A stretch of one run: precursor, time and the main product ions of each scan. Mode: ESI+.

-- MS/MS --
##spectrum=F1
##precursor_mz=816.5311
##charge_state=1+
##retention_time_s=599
#mz	Abundance
184.0737	100
86.0971	24
816.5341	15
125.0001	12
91.9312	12
185.0773	7
59.0613	4
60.0816	4
71.0737	1
355.3268	1
782.3428	1
91.8606	1
434.1740	1
104.1073	1
163.1789	1
346.7488	1

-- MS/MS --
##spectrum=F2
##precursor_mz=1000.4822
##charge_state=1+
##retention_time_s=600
#mz	Abundance
184.0737	100
86.0972	27
125.0001	13
259.1684	7
185.0772	7
198.0896	2
186.0782	2
71.0736	1
282.0700	1
203.1069	1
98.9852	1
139.0161	1
104.1078	1
260.1740	1
135.9585	1
91.9314	1
610.2917	1
365.3721	1
294.1343	1

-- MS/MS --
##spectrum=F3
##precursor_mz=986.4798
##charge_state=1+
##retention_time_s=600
#mz	Abundance
184.0737	100
86.0972	22
125.0002	13
986.4783	12
185.0769	7
950.5105	4
98.9850	2
198.0892	2
104.1076	2
914.5247	2
71.0737	2
91.9301	2

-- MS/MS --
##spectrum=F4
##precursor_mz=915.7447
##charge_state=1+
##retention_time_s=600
#mz	Abundance
184.0738	100
469.3664	96
469.3213	46
470.3691	21
86.0972	20
125.0004	10
470.3241	9
880.5771	5
91.9279	4
91.9338	4
329.1713	2
657.5093	2
437.7657	2
69.0913	1
77.8783	1
292.1152	1

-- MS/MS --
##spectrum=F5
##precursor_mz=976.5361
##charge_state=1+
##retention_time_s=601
#mz	Abundance
184.0736	100
86.0971	24
976.5449	21
125.0002	16
940.5554	5
71.0738	2
185.0781	2
91.9310	2
198.0896	2
849.8366	2
178.0025	2

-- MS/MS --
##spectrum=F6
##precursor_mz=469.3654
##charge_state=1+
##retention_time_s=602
#mz	Abundance
469.3649	100
71.0863	2
85.1018	1
111.0450	1
257.8466	1
428.8136	1

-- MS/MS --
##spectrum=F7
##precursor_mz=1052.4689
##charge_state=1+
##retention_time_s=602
#mz	Abundance
184.0737	100
1052.4697	24
86.0971	23
125.0001	14
91.9305	8
185.0770	2
98.9846	1
104.1074	1
198.0889	1
739.4933	1
250.2698	1
524.9880	1
671.3095	1
1028.5331	1
775.6666	1
762.6820	1
726.2473	1

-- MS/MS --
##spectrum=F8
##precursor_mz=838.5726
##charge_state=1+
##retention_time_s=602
#mz	Abundance
184.0737	100
86.0973	22
125.0001	12
838.5630	9
91.9298	7
59.0613	3
185.0771	3
60.0815	3
718.8630	2
225.7604	2
143.0618	2
347.9569	2
104.1077	1

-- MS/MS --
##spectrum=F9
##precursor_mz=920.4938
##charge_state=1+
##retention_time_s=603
#mz	Abundance
184.0737	100
86.0972	19
125.0002	11
185.0772	7
920.4888	5
91.9320	4
884.5302	2
104.1077	1
847.5400	1

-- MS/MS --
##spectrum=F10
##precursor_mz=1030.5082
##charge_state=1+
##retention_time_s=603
#mz	Abundance
184.0738	100
86.0972	27
1030.5110	26
125.0001	14
91.9303	5
185.0772	2
1011.9351	2
860.3906	2
925.8370	2
420.8315	1
277.7853	1
185.1938	1

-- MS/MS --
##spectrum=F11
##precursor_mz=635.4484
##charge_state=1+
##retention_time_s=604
#mz	Abundance
635.4493	100
59.0612	12
91.9319	10
184.0738	10
104.1075	7
372.0677	6
489.8556	6
473.5035	6
114.1210	5
95.0635	4

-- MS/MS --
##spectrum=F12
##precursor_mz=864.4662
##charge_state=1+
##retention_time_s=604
#mz	Abundance
184.0737	100
86.0972	21
125.0003	11
864.4612	11
185.0774	7
60.0817	4
91.9290	4
104.1077	2
71.0738	1

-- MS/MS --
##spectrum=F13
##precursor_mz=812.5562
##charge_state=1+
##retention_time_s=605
#mz	Abundance
184.0737	100
86.0972	15
812.5588	11
125.0003	10
60.0816	3
185.0771	3
91.9284	2
59.0613	2
91.9340	2
184.0494	1
71.0737	1
405.3813	1

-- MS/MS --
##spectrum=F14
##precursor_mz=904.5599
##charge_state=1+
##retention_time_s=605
#mz	Abundance
184.0737	100
86.0971	19
904.5621	15
125.0002	8
91.9311	5
185.0774	3
198.0894	2
274.7254	2
281.2362	2
439.2455	2
80.9484	2
180.1692	1
251.0806	1

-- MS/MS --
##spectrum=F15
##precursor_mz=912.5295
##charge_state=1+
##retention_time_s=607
#mz	Abundance
184.0738	100
86.0970	31
912.5217	19
657.5071	18
125.0003	12
146.9821	9
876.5599	8
185.0779	4
658.5076	4
341.3063	4
782.8901	3
831.9042	3
749.8450	3
743.1293	2
698.2810	2
71.0736	2
174.1108	2
186.0764	2
700.5912	2

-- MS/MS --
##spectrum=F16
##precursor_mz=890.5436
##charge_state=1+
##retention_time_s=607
#mz	Abundance
184.0737	100
86.0972	19
890.5465	12
125.0002	11
185.0773	3
71.0738	2
104.1075	1
184.0477	1
98.9848	1

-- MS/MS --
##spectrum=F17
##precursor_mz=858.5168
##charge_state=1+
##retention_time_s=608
#mz	Abundance
184.0738	100
86.0972	21
858.5168	11
413.2659	10
125.0002	9
91.9294	6
185.0777	3
540.8726	1
377.4033	1
60.0817	1
274.3263	1
71.0668	1

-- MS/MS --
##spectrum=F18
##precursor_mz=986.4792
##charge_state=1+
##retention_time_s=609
#mz	Abundance
184.0738	100
86.0972	23
125.0003	14
986.4806	12
185.0774	6
950.5046	3
71.0739	2
98.9847	2
104.1076	1
912.5215	1
198.0887	1
91.9292	1
949.5026	1
948.5043	1
951.5094	1

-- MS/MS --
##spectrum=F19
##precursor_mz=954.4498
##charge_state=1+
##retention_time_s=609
#mz	Abundance
184.0738	100
86.0971	27
954.4539	18
125.0001	11
91.9314	8
185.0773	5
198.0890	2
71.0738	2
104.1070	2
400.7028	1
918.4684	1
724.6113	1
572.0446	1
98.9851	1
442.2740	1
312.2041	1
350.0107	1
100.0574	1

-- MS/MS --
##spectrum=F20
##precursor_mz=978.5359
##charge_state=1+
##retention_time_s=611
#mz	Abundance
184.0738	100
86.0972	28
978.5390	19
125.0003	16
185.0778	6
198.0895	4
942.5439	4
91.9294	4
71.0739	2
921.5364	1
139.0159	1
104.1077	1
98.9851	1
906.5657	1

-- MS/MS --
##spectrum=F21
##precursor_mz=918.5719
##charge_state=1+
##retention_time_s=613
#mz	Abundance
184.0738	100
86.0972	23
125.0003	11
185.0773	4
91.9288	2
98.9847	2
104.1075	2
71.0739	2

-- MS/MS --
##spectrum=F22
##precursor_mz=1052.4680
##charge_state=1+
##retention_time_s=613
#mz	Abundance
184.0738	100
1052.4691	24
86.0972	24
125.0002	15
185.0770	4
98.9848	1
104.1077	1

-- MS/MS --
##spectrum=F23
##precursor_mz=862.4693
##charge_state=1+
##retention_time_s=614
#mz	Abundance
184.0738	100
86.0972	23
125.0004	10
862.4569	5
91.9336	4
185.0773	4
60.0816	3
91.9270	2

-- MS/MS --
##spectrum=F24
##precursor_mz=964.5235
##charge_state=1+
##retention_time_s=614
#mz	Abundance
184.0738	100
86.0972	21
964.5240	17
125.0002	13
91.9329	10
185.0775	6
104.1077	2
928.5146	2
429.7159	2
401.3717	2
71.0737	2
931.8607	2
128.0345	1
93.0181	1

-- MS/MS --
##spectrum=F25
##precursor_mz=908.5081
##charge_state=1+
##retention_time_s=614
#mz	Abundance
184.0738	100
86.0972	22
91.9307	15
908.5094	13
125.0001	12
185.0774	3
484.0555	2
541.4818	2
102.1287	2
850.5477	1
618.6874	1
277.0703	1
109.0392	1
74.9106	1

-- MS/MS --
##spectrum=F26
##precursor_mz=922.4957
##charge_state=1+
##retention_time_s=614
#mz	Abundance
184.0737	100
86.0972	24
125.0002	10
185.0776	7
922.5060	5
91.9306	2
186.0785	1
104.1081	1
87.1002	1
71.0737	1
757.6878	1

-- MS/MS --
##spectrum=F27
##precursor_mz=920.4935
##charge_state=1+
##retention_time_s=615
#mz	Abundance
184.0737	100
86.0972	20
125.0003	11
185.0776	6
91.9302	2
104.1074	2
71.0736	1

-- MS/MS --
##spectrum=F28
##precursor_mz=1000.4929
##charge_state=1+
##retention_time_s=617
#mz	Abundance
184.0737	100
86.0972	25
1000.4880	13
125.0004	13
91.9298	11
185.0776	4
98.9845	3
964.5175	2
198.0903	2
71.0737	2
994.1503	2
920.7488	1
965.5162	1
104.1077	1
711.2051	1
108.8790	1
87.1003	1
148.0185	1

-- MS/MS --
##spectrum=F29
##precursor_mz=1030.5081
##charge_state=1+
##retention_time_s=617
#mz	Abundance
184.0737	100
86.0971	27
1030.5104	19
125.0004	11
91.9324	4
185.0771	3
98.9847	2
691.1547	2
331.4108	2
87.1004	1

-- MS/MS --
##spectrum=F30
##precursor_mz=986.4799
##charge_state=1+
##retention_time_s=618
#mz	Abundance
184.0737	100
86.0971	20
125.0002	12
986.4834	10
185.0771	5
950.5003	3
71.0736	3
91.9285	2
98.9846	2
104.1075	2
198.0900	2
914.5277	1

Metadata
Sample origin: Homo sapiens
Instrument: Q-Exactive
Study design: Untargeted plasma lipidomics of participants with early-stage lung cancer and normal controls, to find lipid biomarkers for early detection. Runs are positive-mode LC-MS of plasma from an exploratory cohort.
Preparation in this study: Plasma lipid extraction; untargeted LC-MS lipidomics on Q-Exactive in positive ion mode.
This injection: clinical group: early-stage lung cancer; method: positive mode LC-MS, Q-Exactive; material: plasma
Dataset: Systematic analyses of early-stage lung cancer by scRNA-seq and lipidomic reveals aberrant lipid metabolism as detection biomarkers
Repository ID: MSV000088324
